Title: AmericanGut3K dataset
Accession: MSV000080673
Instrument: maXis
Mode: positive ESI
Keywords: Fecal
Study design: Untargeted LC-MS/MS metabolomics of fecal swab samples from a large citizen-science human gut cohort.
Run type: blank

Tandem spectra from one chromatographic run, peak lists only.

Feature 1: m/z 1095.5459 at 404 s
strong (>30%): 140.0687 145.0972 214.1695 261.1844 394.7216 419.2086 675.4288 739.4645 795.4607 797.4813 824.4751 855.4891 856.5104 913.5864 915.5329 916.5124 917.4830 975.5063 975.5703 976.5400 977.5090 978.5306 1035.5256 1036.5618 1038.5651 1091.0046 1091.5942 1091.6550 1092.1781 1092.5006 1092.6221 1093.0811 1093.5358 1093.5658 1093.6332 1093.6885

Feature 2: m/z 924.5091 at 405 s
strong (>30%): 683.4177 803.4629 863.4807 922.0106 924.5105
medium (5-30%): 121.1018 147.1194 161.1365 173.1339 181.1023 213.1613 282.2359 355.1497 377.2139 503.3458 563.3751 623.3954 623.4555 624.3947 684.4116 689.4860 743.4429 744.4304 783.4294 804.4458 806.4319 861.5564 864.4672 895.9370 896.4887 920.5824 921.5387 922.4963 922.5386 922.6086 922.9984

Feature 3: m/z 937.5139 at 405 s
strong (>30%): 197.0112 198.9893 213.0073 214.9874 229.0023 231.0152 232.9956 247.0110
medium (5-30%): 133.1021 135.1178 161.1349 171.1144 175.1476 181.1007 182.9955 195.0003 198.0102 210.9928 214.0040 217.0018 230.0033 234.9928 248.0130 248.9910 435.2794 437.3543 517.3589 697.3612 697.4382 877.4561 879.4943 880.5330 930.0048 933.4971 935.4725 935.5514

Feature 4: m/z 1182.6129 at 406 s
strong (>30%): 1121.6050 1179.6644 1180.6647 1182.6216
medium (5-30%): 171.1170 172.1191 273.2510 279.2072 339.2122 356.2936 407.1925 675.4697 681.4138 706.5753 881.5070 882.5021 941.5329 1001.5682 1002.5656 1003.5969 1042.6029 1061.4814 1063.5544 1063.6144 1089.6334 1110.1932 1122.5206 1122.6156 1123.5801 1124.1506 1124.6151 1149.5900 1178.0177 1178.6555 1180.6001 1181.0170

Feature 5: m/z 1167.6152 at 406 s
strong (>30%): 1165.6262 1167.6139
medium (5-30%): 78.9391 93.0674 109.0623 129.0693 149.0987 153.0118 161.0867 185.1281 197.1353 203.1802 403.2974 605.4624 670.4430 678.3745 805.4663 867.5270 912.3440 927.5128 929.5488 948.4387 987.5366 988.5534 989.5327 1047.5399 1047.5814 1086.9141 1105.6184 1106.5691 1107.5856 1107.6626 1109.6184 1160.2336 1164.0352 1164.5397

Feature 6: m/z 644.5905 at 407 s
strong (>30%): 155.0199 171.0144 391.3053 644.5908
medium (5-30%): 121.0155 153.0042 172.0143 173.0123 392.3084 407.3006 408.3011 641.5627
weak (<5%): 119.0867 137.0089 138.0087 139.0246 154.0045 156.0222 165.0393 189.0280 191.0238 291.2220 295.2199 303.2245 305.2444 367.2618 369.2846 389.2659 393.2976 407.3577 409.2995 529.3553 641.4529 642.4068 642.4897 642.5590

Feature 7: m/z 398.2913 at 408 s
strong (>30%): 255.1254 367.2718 379.3135 396.2954 398.2904
medium (5-30%): 99.0848 109.0686 117.0898 121.0605 123.0441 127.1447 133.1127 143.0166 145.0278 148.0316 157.1176 162.1351 167.0625 199.0701 227.1279 245.1364 247.2056 256.1288 273.1423 289.0843 299.1518 323.1930 339.2928 353.2288 362.1580 363.1520 363.3159 377.7748 378.3126 380.3146 396.3820

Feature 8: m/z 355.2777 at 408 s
strong (>30%): 95.0157 313.2925 331.3018 349.3140
medium (5-30%): 75.0274 77.0061 79.0212 93.0371 95.0855 99.0631 113.0259 117.0732 121.0694 131.0899 135.0849 147.0811 149.0956 295.2814 314.2978 332.3062 353.2826 353.3535
weak (<5%): 97.0109 111.1166 118.0744 139.0767 145.1056 151.1086 163.1131 167.1146 285.2547 331.7303 333.3078 340.3560 350.3188 353.3167

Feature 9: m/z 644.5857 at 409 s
strong (>30%): 171.0132 391.3066 644.5908
medium (5-30%): 153.0028 155.0201 156.0238 172.0149 173.0114 189.0267 393.3083 407.3017 408.3134
weak (<5%): 118.9983 121.0133 137.0060 138.0051 139.0238 157.0173 303.2295 327.2755 335.2798 343.2993 389.2780 392.3068 410.3097 568.3996 641.4441 641.5651 642.4048 642.5637

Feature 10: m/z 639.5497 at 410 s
strong (>30%): 171.0136
medium (5-30%): 137.0105 153.0030 155.0190 172.0121 391.3073 407.3010 408.3039 637.3720
weak (<5%): 173.0114 189.0257 193.0809 233.1748 291.1894 295.2273 307.2626 323.2439 367.2704 389.2932 390.2960 517.3439 577.3610 578.3076 611.5225 637.5249

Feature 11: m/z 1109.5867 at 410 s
strong (>30%): 133.1044 181.1007 207.1297 239.1518 244.1751 305.1895 327.2692 533.3635 631.4132 689.4606 810.4776 869.5480 871.4774 929.5443 933.5231 989.5184 991.4448 991.5450 992.5218 1041.5002 1049.6080 1051.5546 1052.5620 1054.6163 1065.5785 1105.4918 1105.6548 1106.0153 1106.0734 1106.5074 1106.6295 1106.6730 1107.3597 1107.4127 1107.5369 1107.6222

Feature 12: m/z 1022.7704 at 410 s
strong (>30%): 99.0782 107.0315 117.0719 157.1017 171.1215 197.1325 198.1321 235.1171 259.2020 267.2129 404.1472 434.3392 663.4200 710.4132 723.4458 725.4507 782.4885 783.4639 841.7484 858.0647 903.5488 905.4862 905.5605 963.4949 991.4885 1018.9948 1019.4893 1019.9777 1020.4869 1020.5947 1020.6416 1021.0078 1022.7614
medium (5-30%): 129.0714 183.1168 233.2225

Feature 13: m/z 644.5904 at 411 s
strong (>30%): 171.0144 644.5910
medium (5-30%): 137.0085 139.0221 153.0032 155.0185 156.0203 172.0146 173.0120 189.0252 391.3055 392.3079 407.3024 408.3037
weak (<5%): 119.0869 121.0134 138.0053 303.2296 409.2900 641.5626 642.3856

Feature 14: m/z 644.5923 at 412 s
strong (>30%): 155.0192 171.0137 644.5900
medium (5-30%): 137.0101 153.0019 172.0162 173.0123 391.3062 392.3069 407.3008 408.2997 641.5587
weak (<5%): 121.0119 121.1015 138.0120 139.0237 156.0208 157.0205 189.0240 303.2242 393.3051 409.3058 641.4238 642.5718

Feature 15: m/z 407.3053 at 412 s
strong (>30%): 155.0209 171.0153
medium (5-30%): 77.0038 95.0154 95.0860 133.0923 145.0414 157.0158 158.9905 165.1205 166.1629 171.9904 172.0128 173.0069 174.0301 174.9821 190.0249 215.1107 222.1055 223.1253 237.2160 249.1377 251.1951 265.2166 293.2883 329.3154 333.2461 347.2578 363.2930 367.2711 372.2494 387.2101 392.3039 405.2755 405.3069 405.3359

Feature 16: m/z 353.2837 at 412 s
strong (>30%): 331.3035 349.3126
medium (5-30%): 77.0057 79.0219 93.0369 95.0159 107.0523 113.0273 117.0729 131.0889 295.2837 313.2930 314.2959 332.3070 350.3114 353.2841
weak (<5%): 75.0264 103.0566 111.1180 117.0335 121.0682 123.1183 125.0610 135.0875 139.1452 145.1074 147.0843 163.1167 331.6754 334.3094 335.2982 351.2990

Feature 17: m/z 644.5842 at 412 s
strong (>30%): 171.0146 391.3063 644.5919
medium (5-30%): 121.0138 137.0077 153.0028 155.0198 172.0143 173.0116 392.3071 407.3015 408.2989 641.5623
weak (<5%): 156.0198 189.0262 207.0858 393.3085 407.2606 409.3028 641.4373 641.9553 642.4196 642.4587 642.5572

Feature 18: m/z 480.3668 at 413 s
strong (>30%): 480.3696
medium (5-30%): 97.0988 121.0652 133.0855 145.1079 149.1324 163.1547 169.0489 177.1177 205.1979 219.2198 224.1371 227.0300 254.2130 265.2521 277.2144 283.1731 283.2647 292.2174 301.0736 303.2818 311.1927 316.2752 325.2521 361.2691 389.2890 419.2762 420.1968 425.3063 448.3724 462.3775 464.4057 465.3702 465.8586 477.3323 478.3522

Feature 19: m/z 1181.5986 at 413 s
strong (>30%): 1181.6074
medium (5-30%): 129.0684 181.0997 211.1526 235.1575 269.1842 377.3011 641.4107 670.3850 699.4310 823.4567 845.1042 941.5669 942.5670 980.7944 1001.5412 1003.5545 1057.9467 1061.5594 1062.5790 1063.5863 1064.5887 1091.0576 1091.9911 1121.6035 1122.5989 1123.5782 1124.6285 1156.6837 1178.1327 1178.5509 1178.6276 1179.0769 1179.6086 1179.6760 1179.7499

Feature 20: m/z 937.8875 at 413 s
strong (>30%): 196.9747 197.0106 198.9906 213.0060 214.0066 214.9830 215.0039 229.0020 231.0141 232.9988 247.0118
medium (5-30%): 179.0012 194.9942 198.0195 199.9909 215.9838 217.0021 230.0034 234.0012 237.0429 248.0123 249.0136 435.2791 436.2748 449.2884 697.4402 757.4397 817.4917 818.4824 877.4748 877.5209 878.4939 879.4615 933.5274 933.9881 935.5223

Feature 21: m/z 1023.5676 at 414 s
strong (>30%): 131.0848 133.0856 147.1184 227.1817 272.9724 527.3842 585.4389 604.4113 651.4293 653.8694 661.4357 723.4425 723.4774 725.4442 783.5307 786.4766 824.0153 844.4415 894.5449 903.4993 963.5592 964.5334 965.5999 980.5208 989.4840 995.4913 1002.0182 1019.5096 1019.8418 1020.4901 1020.7735 1020.9856 1021.5618 1021.6010 1021.7221
medium (5-30%): 847.9557

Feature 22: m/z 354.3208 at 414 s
strong (>30%): 313.2936 331.3028 349.3108 354.3196
medium (5-30%): 75.0278 77.0063 93.0367 95.0163 107.0526 117.0724 131.0891 147.0849 149.0997 314.2919 332.3081 350.3176
weak (<5%): 79.0223 85.1012 97.0331 99.0629 111.1164 113.0269 121.0668 125.0628 135.0816 145.1032 151.0985 165.0955 275.2425 333.2989 335.2943

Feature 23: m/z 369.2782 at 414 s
strong (>30%): 367.2624 369.2763
medium (5-30%): 77.0064 136.0436
weak (<5%): 83.0861 105.0715 107.0753 118.0966 119.0872 133.0864 133.1008 137.0334 141.0907 161.1364 167.0637 209.1479 220.2072 225.9592 249.1881 268.9720 277.2968 292.2072 299.0645 301.1702 308.2968 309.2255 310.2632 328.7781 335.2953 335.7598 336.2677 351.2556 353.3428 355.0707 367.1776 367.2164

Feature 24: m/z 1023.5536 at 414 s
strong (>30%): 1023.5513
medium (5-30%): 132.9369 141.0806 183.1114 187.1459 211.1518 236.1486 357.2161 407.3032 449.2039 523.4275 654.7280 666.4481 713.4317 723.4851 751.9075 781.4723 783.5029 784.4692 843.4800 844.5015 845.5020 898.9624 903.5369 904.5473 905.4993 961.5378 963.5404 965.5305 1018.8502 1018.9963 1019.4781 1020.7959 1020.9840 1021.5291 1021.7538

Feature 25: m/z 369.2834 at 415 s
strong (>30%): 367.2638 369.2794
medium (5-30%): 116.9974 367.3379
weak (<5%): 77.0082 83.0905 97.1004 111.0763 123.1195 131.0010 132.9458 135.0500 136.0433 137.0978 152.9867 165.1142 207.2064 212.2141 221.1495 222.1510 223.1520 232.8726 235.2189 251.2387 283.2626 291.2703 323.1278 324.3293 333.2770 335.2932 345.2244 349.3230 351.3209 353.3233 354.7754 355.0685

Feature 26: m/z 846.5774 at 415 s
strong (>30%): 87.0430 367.2577 369.2826 515.4284 791.4500 844.9432 846.5828
medium (5-30%): 87.9082 117.0884 133.0862 135.1143 143.0927 159.1175 161.1306 303.2312 313.2518 338.9023 359.2781 407.2971 425.3022 497.3480 499.3677 505.8347 551.3401 611.3949 672.4163 693.3528 725.4264 777.8248 781.3951 783.4884 785.4592 792.4375 842.4706 844.4993 844.5865

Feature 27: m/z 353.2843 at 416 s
strong (>30%): 331.3034 349.3150
medium (5-30%): 75.0266 77.0075 85.1017 93.0368 95.0172 113.0270 117.0728 131.0894 135.0835 147.0852 313.2923 332.3066 350.3149
weak (<5%): 79.0223 95.0841 96.0173 97.0303 107.0530 118.0738 139.0769 139.1513 145.1050 149.0974 163.1109 165.0968 167.1032 295.2816 314.2928 329.2876 331.2398 335.2935 351.2526 351.2902 353.2862

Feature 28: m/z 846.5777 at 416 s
strong (>30%): 87.0440 367.2676 846.5755
medium (5-30%): 89.0559 119.0948 135.0845 135.1183 147.1131 159.1145 168.0701 173.1351 198.0981 256.9894 342.9675 359.3012 367.1812 367.2414 368.2716 369.2787 370.2953 497.2795 498.3769 503.3632 543.4152 551.3672 556.1859 611.3798 671.4452 701.9292 731.4285 770.4788 791.4493 791.5043 806.4064 812.2241 844.5779

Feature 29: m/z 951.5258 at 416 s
strong (>30%): 197.0111 213.0082 229.0007 231.0187 247.0119 701.5836 951.5240
medium (5-30%): 133.0650 145.0985 194.9966 214.0099 214.9848 230.0004 232.9997 249.0033 449.2931 450.3023 469.2867 533.3745 571.3959 653.4091 702.5903 711.4349 713.4216 751.4873 771.5175 774.4611 834.4662 895.4918 923.4503 935.8103 947.5695 947.9854 948.4559 949.5079 949.5693

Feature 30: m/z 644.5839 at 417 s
strong (>30%): 171.0140 391.3067 644.5903
medium (5-30%): 137.0101 153.0031 155.0193 172.0139 173.0116 189.0270 392.3066 407.2992 408.3058 409.2993 641.5659
weak (<5%): 121.0138 156.0189 157.0131 175.1316 204.1575 393.3087 641.4871 642.4772 642.5629

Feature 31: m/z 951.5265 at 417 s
strong (>30%): 197.0113 213.0049 229.0014 231.0150 247.0127 449.2952 701.5753 951.5326
medium (5-30%): 145.1016 185.1347 194.9934 214.0097 221.1344 229.9992 248.0130 653.3994 702.5818 703.5897 711.4291 713.4338 714.4252 773.4631 831.4857 832.4849 833.4883 891.4887 892.5619 893.4889 935.7971 936.8186 937.8668 947.4586 947.9655 948.4603 949.5377 949.5891

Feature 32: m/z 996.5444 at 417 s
strong (>30%): 993.5469 994.5615 996.5566
medium (5-30%): 131.0896 135.1166 147.1136 157.0995 175.1458 183.1177 185.1318 197.0150 199.1499 259.1580 281.2642 301.1909 332.1622 335.2610 482.0570 525.2642 546.3122 635.4157 695.4319 696.4460 755.4450 813.4851 815.4604 815.5044 875.5219 876.5024 901.0370 930.4412 933.5079 936.5301 966.4974 968.4643 970.0466

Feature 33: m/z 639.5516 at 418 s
strong (>30%): 155.0182 171.0140 639.5582
medium (5-30%): 137.0080 153.0040 172.0174 307.2614 391.3071 407.3017 637.3914
weak (<5%): 133.0865 133.1018 139.0230 156.0167 173.0116 389.2917 392.3058 406.2946 408.3033 409.3083 517.3476 577.3702

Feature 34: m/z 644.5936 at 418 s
strong (>30%): 171.0133 391.3046
medium (5-30%): 137.0087 153.0033 155.0191 156.0183 172.0156 173.0115 392.3059 407.3020 641.5632 644.5908
weak (<5%): 157.0152 189.0260 367.2632 393.3015 408.3079 642.4257 642.5683

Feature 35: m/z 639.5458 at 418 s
strong (>30%): 155.0197 171.0141
medium (5-30%): 137.0099 153.0035 189.0213 307.2596 391.3055 407.3017 408.3032 637.3927
weak (<5%): 117.0918 121.0133 131.0854 135.1169 156.0200 157.0175 169.0345 172.0145 173.0148 173.1331 283.2617 295.2263 305.2415 341.7489 390.2890 393.3101 457.3312 517.3185 517.3663 577.3618 611.4825 611.5245 612.5207 624.4708 637.5349 637.8685

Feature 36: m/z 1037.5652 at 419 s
strong (>30%): 1037.5656
medium (5-30%): 133.1008 145.1021 159.1161 169.1030 171.1170 183.1205 198.1370 199.1489 215.1851 254.9987 679.4337 740.4042 797.4644 799.4561 799.5023 857.4940 859.5134 860.5475 917.5158 918.5236 919.5119 919.5776 978.5545 979.5097 979.5644 1004.0387 1033.5116 1033.9963 1034.0674 1034.4915 1034.6111 1035.5029 1035.5664 1035.6310 1035.9843

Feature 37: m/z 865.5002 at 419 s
strong (>30%): 865.5028
medium (5-30%): 133.0988 137.1356 161.1368 171.0172 171.1223 175.1548 298.2680 392.3128 408.3103 423.3628 479.3495 545.3919 625.3997 626.4069 630.4092 643.6080 644.5977 685.4308 686.4311 687.4137 745.4427 747.4184 805.4709 806.4124 806.4791 807.4698 808.4509 828.4510 849.7858 850.7960 862.5308 862.6234 863.4740 863.5171 863.5797

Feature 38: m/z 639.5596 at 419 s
strong (>30%): 171.0143 407.3009 639.5568
medium (5-30%): 89.0613 153.0032 155.0193 307.2635 391.3056 408.3018 637.3896
weak (<5%): 81.0715 117.0880 137.0063 151.0287 156.0185 156.9983 157.1065 172.0134 173.0137 175.1363 189.0220 193.0717 204.1597 242.2829 305.2549 337.2330 363.2869 389.3010 457.3300 458.3277 517.3495 577.3620 611.4941 611.5323 615.5571 621.4981

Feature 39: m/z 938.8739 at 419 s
strong (>30%): 213.0065 247.0132 938.8656
medium (5-30%): 197.0110 198.9905 210.9902 214.0078 214.9865 216.9990 229.0018 230.0057 231.0151 232.9976 248.9937 435.2790 877.5048 935.5275 936.4968 936.5498
weak (<5%): 119.0877 145.0986 182.9995 185.1319 198.0131 199.9942 233.9984 234.9955 248.0120 297.2401 449.2852 450.2959 687.5671 699.4401 817.4759 879.5088 881.5128

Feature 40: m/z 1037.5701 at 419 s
strong (>30%): 1037.5740
medium (5-30%): 121.1027 128.0637 131.0690 135.1166 173.1339 197.1347 254.9998 257.1581 485.3038 534.4238 581.3476 596.4677 657.4363 797.4745 798.5210 799.4611 800.4722 857.5065 859.5112 914.4475 917.5180 919.5770 920.5407 977.5409 978.5576 979.5433 1015.8797 1033.4604 1033.9950 1034.4795 1034.5396 1034.6210 1035.0176 1035.4763 1035.5801
